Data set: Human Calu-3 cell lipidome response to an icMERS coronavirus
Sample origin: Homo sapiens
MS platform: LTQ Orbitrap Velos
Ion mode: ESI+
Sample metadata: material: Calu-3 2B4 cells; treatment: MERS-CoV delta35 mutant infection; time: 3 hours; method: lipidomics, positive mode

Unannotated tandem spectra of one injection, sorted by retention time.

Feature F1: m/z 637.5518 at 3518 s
289.3234;429
305.2777;842
307.2652;10000
311.2782;588
581.2889;4492
619.5983;3108

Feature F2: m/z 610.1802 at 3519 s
147.0655;565
149.0447;1230
221.0842;3186
239.0948;783
266.9988;1393
281.0509;2113
285.0095;1772
299.0612;1137
355.0694;10000
400.9840;1508
415.0364;1022

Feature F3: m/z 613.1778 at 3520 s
147.0655;1460
149.0448;3052
150.0433;652
151.0412;934
221.0842;4280
222.0846;2957
223.0805;2054
224.0815;760
239.0950;1149
240.0949;716
241.0918;534
266.9987;1703
267.9990;1412
268.9956;1774
269.9963;787
281.0509;2109
282.0518;2087
283.0479;2329
284.0486;1096
285.0095;2156
286.0098;2048
287.0064;2311
288.0059;1127
299.0611;1069
300.0624;1223
301.0586;1177
302.0586;892
355.0695;4495
356.0703;8286
357.0674;10000
358.0678;8926
401.9843;1071
402.9818;2377
403.9819;2354
417.0333;948
418.0355;1183

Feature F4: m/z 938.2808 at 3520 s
147.0659;404
149.0447;1619
207.0319;688
221.0831;549
223.0629;1311
225.0428;901
237.0790;7085
266.9987;1862
281.0507;3496
285.0094;2866
299.0614;2314
341.0169;5068
355.0692;10000
359.0287;3064
415.0367;720
429.0888;721
504.3453;654
532.3673;628
568.6058;483

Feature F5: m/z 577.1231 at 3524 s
95.0848;925
147.0656;2367
149.0446;4856
167.0555;416
221.0840;10000
225.0418;872
239.0947;2208
264.2690;498
266.9984;2133
281.0511;4182
285.0086;2076
296.2933;419
299.0603;2825
326.9652;1063
344.9765;1436
355.0693;3213
400.9836;5776
415.0362;1027
418.9937;1310
495.2468;416

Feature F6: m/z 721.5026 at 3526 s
183.9890;10000
185.0813;1600
597.6749;424
663.5049;732

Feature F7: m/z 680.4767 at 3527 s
369.4157;535
393.4673;502
496.2929;461
561.7448;523
620.5576;715
624.5300;1143
661.6767;538
662.6746;3494
663.5241;10000

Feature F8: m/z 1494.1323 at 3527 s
605.6709;7192
606.6603;10000
607.6890;4587
746.6609;4961
747.6780;6577
748.6570;2866

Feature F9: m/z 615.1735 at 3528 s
147.0652;1215
149.0446;3183
150.0434;1216
151.0414;2362
221.0840;3135
222.0843;2425
223.0804;4389
224.0817;2049
241.0914;1091
267.9986;1240
268.9958;2524
269.9955;1766
282.0509;1753
283.0480;2964
284.0482;2039
285.0093;1136
285.0448;1205
286.0092;1341
287.0068;3260
288.0077;2853
289.0029;1243
300.0624;894
301.0592;1915
302.0599;1292
303.0549;937
355.0686;1091
356.0702;3362
357.0670;7617
358.0675;10000
359.0649;6605
360.0655;4521
402.9808;1275
403.9822;2159
404.9783;2034
405.9792;1771
418.0340;1296

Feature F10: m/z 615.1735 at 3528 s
223.0903;556
283.0586;479
284.0743;417
355.1488;862
356.1628;2542
357.1291;6484
358.1082;10000
359.1169;6353
360.1067;5210
374.2670;509
582.1991;1180
598.0558;566

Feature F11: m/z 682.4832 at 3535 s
187.0859;503
201.1456;789
279.2286;605
283.2801;911
311.3677;2710
357.3287;562
385.4013;662
396.4244;676
397.4551;723
398.4194;680
413.3936;1009
414.1592;724
432.3368;816
441.3765;1033
497.5520;709
509.6089;653
526.5449;661
535.4908;623
537.5960;993
538.7194;727
558.6854;583
562.6376;1541
563.4514;623
570.4956;1003
577.5242;491
584.5950;1724
622.5345;1044
624.6447;662
627.2566;536
646.6797;1172
650.2407;1057
663.8610;1744
664.6559;5938
665.5120;10000
667.8438;695
673.6012;677

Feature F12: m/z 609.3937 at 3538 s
147.0648;474
149.0446;1069
221.0842;2712
239.0949;651
266.9982;637
281.0506;1505
285.0093;1001
299.0602;786
355.0693;10000
400.9841;959
415.0369;1049
440.2063;759
441.2105;792
496.2679;3286
497.2713;6865
552.3287;850
553.3348;3545
609.3954;580

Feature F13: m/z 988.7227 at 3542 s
339.2186;771
557.9225;686
608.4615;668
629.7614;1039
646.6508;3649
664.6023;678
679.3951;1317
717.6063;879
746.6318;671
789.9338;862
802.8926;1019
803.7083;782
808.7443;1544
810.7728;1196
812.6669;745
814.8126;833
815.6668;1464
816.5367;897
825.8354;849
826.7834;1808
830.6230;1592
836.6786;1677
843.4563;885
848.6606;769
849.4693;715
900.9987;1955
905.5682;690
906.6627;663
928.8803;3512
930.7267;1240
944.8679;770
953.7877;1083
956.5477;730
958.3867;896
970.8416;10000
971.7231;883

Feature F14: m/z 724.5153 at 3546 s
361.2542;3457
364.2490;10000
386.2410;625
577.6221;1028
578.7055;604
583.5494;638
599.5652;1853
600.5894;2925
681.5272;6055
706.7131;1744

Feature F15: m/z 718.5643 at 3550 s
184.0730;10000
339.2889;970
340.2923;1566
341.2949;1002

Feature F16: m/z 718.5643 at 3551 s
184.0205;5293
325.3765;440
326.2961;577
339.3275;1874
340.3449;2449
341.3347;1344
354.3722;405
364.3264;868
365.3165;1240
366.3188;547
378.3348;7266
379.3120;10000
380.3141;5103
392.3334;1781
393.3538;2629
394.3382;1377
577.6104;5493
699.6856;1276
700.6718;3052

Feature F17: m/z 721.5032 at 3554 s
184.0210;10000
185.0146;1069
580.6545;1460
703.8543;526

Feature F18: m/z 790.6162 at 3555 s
183.9966;10000
184.9814;1899
790.6247;1089

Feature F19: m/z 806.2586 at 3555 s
237.0791;10000
238.0796;2827
239.0756;2812
311.0974;646

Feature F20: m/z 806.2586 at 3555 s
237.0361;1638
238.0543;542
239.0460;524
756.4152;1429
757.2714;10000

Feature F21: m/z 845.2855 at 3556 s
95.0847;410
119.0843;445
120.9659;1001
146.9817;10000
164.0068;883
184.0730;2634
529.8307;420
661.5589;892
662.5654;659
704.5814;507
713.2337;434
741.3241;406
760.5274;674
785.5513;651

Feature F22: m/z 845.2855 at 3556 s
659.6890;555
660.6765;1290
661.6206;407
703.6312;627
785.6338;10000
786.6537;5063
801.6693;869

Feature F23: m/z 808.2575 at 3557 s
146.9816;1700
184.0731;6924
237.0792;10000
238.0797;4534
239.0757;6689
240.0771;1197
241.0717;529
313.0950;528
603.5307;583
625.5135;1230

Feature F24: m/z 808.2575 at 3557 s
237.0283;1000
238.0654;587
239.0356;980
666.6597;538
667.6763;489
748.6431;497
749.6069;2302
758.4996;1687
759.2786;10000

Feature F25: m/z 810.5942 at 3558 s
146.9817;10000
184.0732;5679
467.2530;536
605.5503;4697
606.5532;997
627.5314;7739
628.5351;1570
751.5233;2527
752.5280;579
810.6006;886

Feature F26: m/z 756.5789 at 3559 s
363.3547;1871
364.3340;3833
365.3239;2690
366.3116;425
392.3778;7192
393.3518;10000
394.3314;4783
615.6507;1890
697.6077;2380
737.7280;801
738.6655;2939

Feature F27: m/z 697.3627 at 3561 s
305.3287;2008
323.3107;10000
324.2865;1580
340.0156;3376
680.2630;3613
681.3275;573

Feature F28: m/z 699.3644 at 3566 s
305.3021;2034
306.3789;1031
307.3182;1143
323.2912;10000
324.2766;4993
325.3370;6089
340.0339;2271
341.1048;1127
342.0135;2739
681.1771;1990
682.3068;9844

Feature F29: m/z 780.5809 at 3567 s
363.3195;1685
364.3140;884
387.3456;1886
388.3666;3281
389.3624;1681
390.3513;2159
391.3954;858
392.3682;7368
393.3585;8848
394.3326;3633
418.3630;6221
420.3939;1243
421.3737;1780
422.3718;854
497.3754;512
639.6428;10000
721.6147;2900
736.6110;696
761.6757;1367
762.6784;3535

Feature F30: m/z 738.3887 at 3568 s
294.2711;1043
295.2895;1124
378.3067;825
400.2551;529
597.5377;464
695.5565;10000
720.6855;480

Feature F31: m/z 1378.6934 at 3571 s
550.1912;9990
671.6985;2557
782.9491;2069
783.8026;1923
810.7118;2020
814.8741;4349
851.9464;1870
939.0759;3846
1013.0822;2799
1014.9990;10000
1072.2157;5058
1129.3401;2321
1170.2905;3963
1177.2255;4306
1281.1449;2893
1293.7355;1769
1335.1458;7961
1343.1544;2152
1361.1216;5618
1361.9705;1737

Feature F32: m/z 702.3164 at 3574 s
339.3165;3039
364.2988;10000
684.6277;1545

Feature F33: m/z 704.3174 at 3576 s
184.0664;8690
185.1365;553
327.3065;643
339.3190;2120
340.3043;3017
341.3403;2006
364.2468;7944
365.2709;10000
366.3605;5259
378.3731;1399
391.3104;728
392.3129;3243
393.4792;460
563.6191;8925
605.7698;616
645.3463;414
685.7147;1690
686.7170;4718
687.7750;830

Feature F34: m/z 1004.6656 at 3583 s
219.1442;4204
309.2762;886
365.3989;1157
384.2217;3179
494.3176;927
550.4442;3281
568.4142;1292
590.4756;786
601.5489;781
602.3792;1565
640.4891;1259
646.5320;798
656.3713;845
674.5215;1930
696.4793;1467
730.5322;1886
752.4965;1578
768.5812;1025
780.5875;1875
786.5383;6787
808.5139;1938
810.7098;1175
820.7092;2688
822.7493;2720
834.6492;2966
836.6716;1715
864.3895;961
881.5623;2299
892.6737;2255
902.6033;1134
920.7544;891
944.8302;1879
948.8142;10000
976.7911;815
986.8004;5327
987.7342;3206

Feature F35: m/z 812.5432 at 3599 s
184.0154;1251
207.9456;955
605.6552;875
627.6439;2883
628.6596;1541
629.6693;472
714.6793;508
725.5932;839
751.7798;1188
752.6478;10000
753.5969;3135

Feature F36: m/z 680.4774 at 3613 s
311.2973;695
423.6946;1065
424.4930;1643
441.3855;566
535.5645;855
539.7275;510
557.5134;606
561.6855;902
565.6809;5235
583.5836;1022
608.5281;449
620.5783;1395
622.4576;1197
623.4525;804
624.5259;1911
627.7023;432
644.4611;695
645.6899;485
662.5339;10000
663.5414;4528

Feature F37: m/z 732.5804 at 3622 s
184.0732;10000
339.2894;3362
340.2927;5562
341.2953;3291
364.2611;1147
365.2643;1521
366.2670;848
367.3205;5181
368.3238;9551
369.3264;6992
392.2921;585
393.2954;956
394.2977;560

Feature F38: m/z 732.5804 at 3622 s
184.0494;1201
339.3108;1267
340.3243;1996
341.3225;1169
364.3469;7554
365.3052;10000
366.2783;5571
367.3416;1864
368.3536;3408
369.3353;2368
392.3478;5024
393.3248;8086
394.2982;4856
591.6465;506
713.6061;498
714.6133;5171

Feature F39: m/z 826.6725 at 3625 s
120.9659;810
164.0081;1039
184.0730;10000
185.0767;1863
186.0774;611
222.0137;587
335.3305;441
487.2210;685
685.5515;1727
783.5287;1826

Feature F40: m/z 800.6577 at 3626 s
183.9539;10000
184.9600;2025
185.9804;442
658.6445;646
659.6150;5015
740.6614;424
757.5290;1748
782.7192;1181
